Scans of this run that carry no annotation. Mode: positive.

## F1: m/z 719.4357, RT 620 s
719.434 (100)
226.955 (27)
184.073 (9)
185.070 (8)
164.011 (8)
242.933 (8)
667.237 (8)
664.471 (7)
243.941 (7)
311.937 (5)
488.869 (5)
370.889 (5)
315.015 (5)
578.483 (5)
378.893 (5)
320.963 (5)
679.468 (5)
380.961 (5)
331.215 (4)
404.927 (4)
556.852 (4)
270.979 (4)

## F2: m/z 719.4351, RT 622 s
719.442 (100)
226.951 (60)
664.477 (47)
184.076 (37)
120.972 (25)
294.956 (21)
310.918 (21)
540.793 (20)
366.908 (19)
158.964 (19)
263.092 (18)
378.905 (18)
466.852 (18)
249.175 (17)
185.081 (17)
164.018 (16)
398.879 (16)
209.084 (16)
251.230 (16)
448.864 (16)
354.970 (16)
243.940 (15)

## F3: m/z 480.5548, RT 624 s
480.555 (100)
413.269 (5)
264.291 (5)
460.318 (5)
228.274 (5)
256.293 (5)
363.180 (5)
216.170 (4)
476.717 (4)
140.959 (4)
416.247 (4)
253.095 (4)
242.283 (3)
395.460 (3)
300.889 (3)
341.151 (3)
415.277 (3)
209.040 (2)
477.538 (2)
243.279 (2)

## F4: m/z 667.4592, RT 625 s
226.952 (100)
135.010 (68)
327.935 (65)
466.857 (58)
129.051 (56)
256.966 (56)
375.931 (54)
216.928 (52)
336.926 (51)
276.924 (49)
381.294 (48)
406.944 (48)
536.836 (48)
274.198 (47)
326.999 (47)
534.849 (47)
270.979 (46)
395.199 (45)
410.134 (45)
510.551 (44)
517.839 (44)
664.732 (44)

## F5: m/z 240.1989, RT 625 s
125.096 (100)
182.169 (75)
197.118 (71)
180.176 (66)
100.111 (62)
220.073 (62)
103.055 (61)
108.077 (58)
184.102 (42)

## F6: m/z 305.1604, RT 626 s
305.163 (100)
213.243 (41)
91.056 (36)
262.131 (29)
212.236 (21)
234.043 (21)
261.175 (7)

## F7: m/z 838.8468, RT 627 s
430.916 (100)
226.952 (77)
498.906 (38)
362.930 (36)
836.629 (34)
777.552 (25)
768.570 (22)
431.930 (20)
835.667 (18)
540.920 (17)
583.774 (16)
566.895 (15)
254.941 (15)
158.965 (14)
695.629 (14)
218.923 (13)
161.020 (13)
129.988 (13)
634.849 (12)
631.573 (12)
294.947 (12)
653.538 (12)

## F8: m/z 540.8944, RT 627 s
200.955 (100)
135.004 (57)
158.963 (37)
270.972 (37)
336.932 (33)
130.993 (25)
202.959 (23)
362.868 (22)
129.992 (21)
136.006 (21)
244.133 (19)
226.951 (19)
429.354 (19)
282.295 (18)
252.117 (18)
283.323 (18)
231.926 (17)
356.227 (17)
404.851 (17)
538.634 (17)
195.104 (16)
208.945 (16)

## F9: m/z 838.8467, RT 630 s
430.923 (100)
362.933 (72)
498.907 (64)
226.952 (56)
294.945 (34)
363.933 (30)
768.620 (28)
158.966 (25)
270.985 (21)
432.916 (20)
476.382 (19)
694.847 (19)
836.618 (19)
521.841 (18)
788.891 (18)
121.101 (17)
243.950 (17)
453.240 (17)
566.894 (17)
836.552 (17)
835.617 (17)
265.970 (17)

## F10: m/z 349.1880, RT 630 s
349.185 (100)
347.247 (29)
144.932 (28)
238.169 (25)
124.076 (24)
347.162 (21)
347.206 (21)
125.002 (19)
188.074 (17)
346.428 (14)

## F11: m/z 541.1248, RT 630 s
200.956 (100)
541.129 (86)
135.002 (46)
158.969 (37)
175.957 (26)
330.882 (26)
530.808 (26)
407.876 (25)
536.592 (24)
539.350 (23)
203.024 (21)
226.951 (21)
538.281 (20)
300.888 (18)
539.588 (18)
230.930 (17)
455.030 (17)
134.963 (17)
197.976 (17)
357.886 (16)
382.360 (16)
132.985 (15)

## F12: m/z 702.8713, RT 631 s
226.954 (100)
184.076 (49)
362.935 (33)
339.296 (26)
158.970 (22)
294.943 (21)
185.081 (14)
227.954 (13)
430.918 (13)
364.265 (8)
499.936 (7)
313.291 (7)
498.779 (7)
237.104 (7)
186.079 (7)
265.962 (7)
566.891 (6)
371.790 (6)
672.859 (6)
279.260 (6)
700.602 (6)
372.881 (6)

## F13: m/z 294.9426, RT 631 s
90.976 (100)
126.003 (53)
247.124 (50)
158.967 (47)
123.041 (44)
180.101 (42)

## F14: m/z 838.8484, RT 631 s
226.954 (100)
430.917 (89)
362.932 (70)
294.941 (32)
265.970 (26)
498.914 (19)
769.594 (16)
320.888 (15)
158.969 (15)
836.620 (13)
228.953 (13)
217.101 (13)
270.980 (13)
184.083 (12)
499.902 (12)
502.877 (12)
672.823 (12)
334.946 (12)
705.780 (12)
173.077 (11)
836.688 (11)
268.961 (11)

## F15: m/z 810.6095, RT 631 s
810.606 (100)
226.953 (80)
150.128 (67)
751.543 (41)
146.983 (38)
752.528 (36)
184.075 (36)
627.547 (33)
362.928 (32)
628.536 (32)
401.939 (28)
265.969 (27)
233.192 (25)
748.488 (23)
406.958 (21)
365.140 (20)
404.931 (20)
480.566 (20)
336.919 (19)
474.957 (19)
429.176 (19)
656.752 (19)

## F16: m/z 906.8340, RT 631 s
430.921 (100)
362.930 (74)
226.955 (62)
498.905 (57)
326.066 (51)
135.005 (33)
814.393 (30)
225.151 (29)
640.790 (27)
308.054 (26)
363.930 (26)
634.871 (26)
337.258 (25)
771.525 (25)
228.968 (24)
431.923 (24)
315.004 (24)
566.893 (24)
399.225 (23)
650.900 (22)
432.365 (22)
270.975 (22)

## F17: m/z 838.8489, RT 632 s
430.917 (100)
362.930 (87)
226.955 (60)
498.934 (38)
294.944 (36)
566.896 (31)
158.966 (26)
431.919 (23)
432.928 (17)
410.939 (16)
732.840 (15)
836.616 (15)
184.077 (14)
411.203 (14)
463.217 (14)
218.138 (14)
421.207 (14)
500.839 (13)
617.227 (13)
135.007 (13)
270.983 (13)
710.515 (12)

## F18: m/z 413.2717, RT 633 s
150.128 (100)
208.037 (44)
123.045 (43)
189.015 (36)
221.114 (36)
371.167 (34)
140.962 (33)
213.079 (32)
141.967 (32)
215.059 (31)
339.202 (31)
277.166 (30)
315.230 (30)
353.244 (26)
354.333 (26)
209.081 (24)
301.155 (24)
223.092 (22)
326.139 (20)
236.048 (19)
116.054 (17)
385.265 (16)

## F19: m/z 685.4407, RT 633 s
685.443 (100)
226.956 (67)
683.531 (36)
198.962 (30)
598.878 (29)
433.235 (27)
667.537 (27)
489.282 (26)
235.095 (25)
560.809 (24)
683.406 (24)
253.117 (24)
401.929 (24)
459.422 (24)
639.803 (24)
377.171 (23)
667.597 (23)
415.200 (23)
479.201 (23)
431.922 (22)
150.129 (21)
376.329 (21)

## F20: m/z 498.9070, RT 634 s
158.966 (100)
226.953 (56)
322.869 (48)
435.375 (19)
294.943 (18)
425.273 (16)
442.337 (16)
497.380 (16)
497.259 (16)
136.050 (16)
156.138 (15)
230.924 (15)
300.896 (15)
441.236 (15)
176.981 (15)
90.982 (14)
295.093 (14)
298.924 (12)
408.894 (12)
295.059 (12)
181.080 (12)
300.202 (11)

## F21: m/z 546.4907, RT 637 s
546.489 (100)
129.993 (29)
486.276 (25)
230.930 (23)
282.282 (23)
298.925 (23)
165.053 (22)
391.891 (22)
422.851 (21)
216.932 (20)
363.852 (20)
158.969 (19)
457.444 (19)
543.553 (19)
445.373 (19)
499.371 (19)
166.052 (19)
482.819 (19)
182.120 (18)
543.367 (18)
411.126 (17)
544.411 (17)

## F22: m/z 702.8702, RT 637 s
226.954 (100)
184.074 (67)
362.932 (45)
294.939 (19)
321.248 (14)
430.920 (14)
583.746 (13)
158.968 (12)
433.019 (12)
487.831 (11)
185.079 (11)
311.254 (10)
340.307 (10)
431.207 (10)
121.103 (10)
337.270 (10)
699.636 (10)
301.155 (9)
545.039 (9)
412.095 (9)
279.267 (8)
339.298 (8)

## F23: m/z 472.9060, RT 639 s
200.955 (100)
226.954 (31)
135.005 (31)
432.423 (30)
265.960 (26)
209.084 (24)
121.064 (23)
222.151 (22)
109.066 (19)
196.106 (19)
376.900 (19)
129.988 (18)
253.120 (18)
195.098 (18)
431.319 (18)
457.368 (18)
223.101 (17)
224.101 (17)
270.988 (16)
227.964 (16)
471.266 (16)
132.050 (15)

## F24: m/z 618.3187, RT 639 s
521.232 (100)
333.070 (52)
523.230 (48)
522.229 (39)
315.060 (18)
615.478 (15)
616.490 (13)
615.509 (11)
340.358 (11)
573.310 (11)
197.080 (10)
524.235 (10)
287.971 (10)
336.934 (10)
366.914 (10)
216.930 (9)
577.303 (9)
316.063 (9)
523.323 (9)
459.375 (9)
335.077 (9)
200.954 (9)

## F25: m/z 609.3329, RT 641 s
200.955 (100)
609.332 (62)
226.954 (32)
270.981 (28)
135.005 (27)
265.963 (20)
283.321 (20)
439.512 (19)
606.819 (18)
606.304 (18)
227.960 (17)
380.238 (17)
156.987 (17)
255.291 (16)
129.987 (16)
282.319 (16)
269.072 (15)
494.840 (15)
97.103 (15)
466.861 (15)
142.157 (14)
266.990 (14)

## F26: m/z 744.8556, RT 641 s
336.931 (100)
184.073 (58)
200.958 (48)
401.941 (34)
270.975 (33)
226.953 (28)
265.968 (27)
362.931 (26)
381.325 (22)
381.244 (21)
128.958 (20)
683.509 (20)
540.874 (20)
340.310 (19)
664.512 (19)
480.553 (19)
677.477 (19)
298.928 (19)
305.898 (19)
404.919 (18)
158.966 (18)
430.930 (18)

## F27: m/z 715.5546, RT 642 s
647.568 (100)
648.573 (63)
226.956 (38)
239.964 (35)
270.988 (25)
304.980 (24)
200.954 (22)
556.836 (21)
158.969 (19)
352.892 (19)
489.917 (19)
631.854 (19)
150.132 (18)
463.089 (18)
242.942 (18)
530.813 (18)
357.150 (18)
647.477 (17)
568.754 (17)
329.239 (17)
401.271 (17)
193.085 (16)

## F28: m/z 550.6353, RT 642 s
550.636 (100)
293.175 (18)
470.791 (18)
531.281 (18)
270.278 (18)
135.003 (17)
195.123 (17)
181.122 (16)
158.967 (16)
304.858 (15)
413.263 (15)
240.067 (15)
390.867 (14)
548.473 (14)
532.846 (13)
311.306 (13)
162.942 (12)
226.946 (12)
362.278 (12)
442.840 (11)
150.132 (10)
218.929 (10)

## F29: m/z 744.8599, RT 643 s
336.934 (100)
270.982 (79)
226.954 (71)
404.917 (62)
265.964 (57)
158.966 (50)
200.954 (45)
184.080 (37)
185.082 (37)
161.023 (34)
109.101 (33)
469.276 (32)
135.010 (30)
315.287 (29)
676.529 (29)
363.924 (27)
526.834 (27)
705.477 (26)
472.901 (26)
696.731 (26)
428.941 (25)
406.952 (24)

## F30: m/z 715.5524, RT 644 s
647.562 (100)
648.570 (27)
226.958 (17)
310.932 (14)
324.154 (13)
361.706 (11)
174.951 (11)
200.952 (10)
649.559 (10)
375.940 (10)
129.993 (10)
158.966 (10)
664.465 (10)
489.842 (9)
556.841 (9)
556.326 (9)
681.773 (9)
513.280 (9)
547.369 (9)
276.924 (8)
184.078 (8)
239.128 (8)

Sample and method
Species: Homo sapiens
Instrument: maXis
Sample: material: sputum; clinical group: cystic fibrosis; method: Bruker maXis qTOF, positive mode, LC-MS/MS; extract: ethyl acetate then methanol
Dataset: CF Sputum Samples Exacerbation Longitudinal
MassIVE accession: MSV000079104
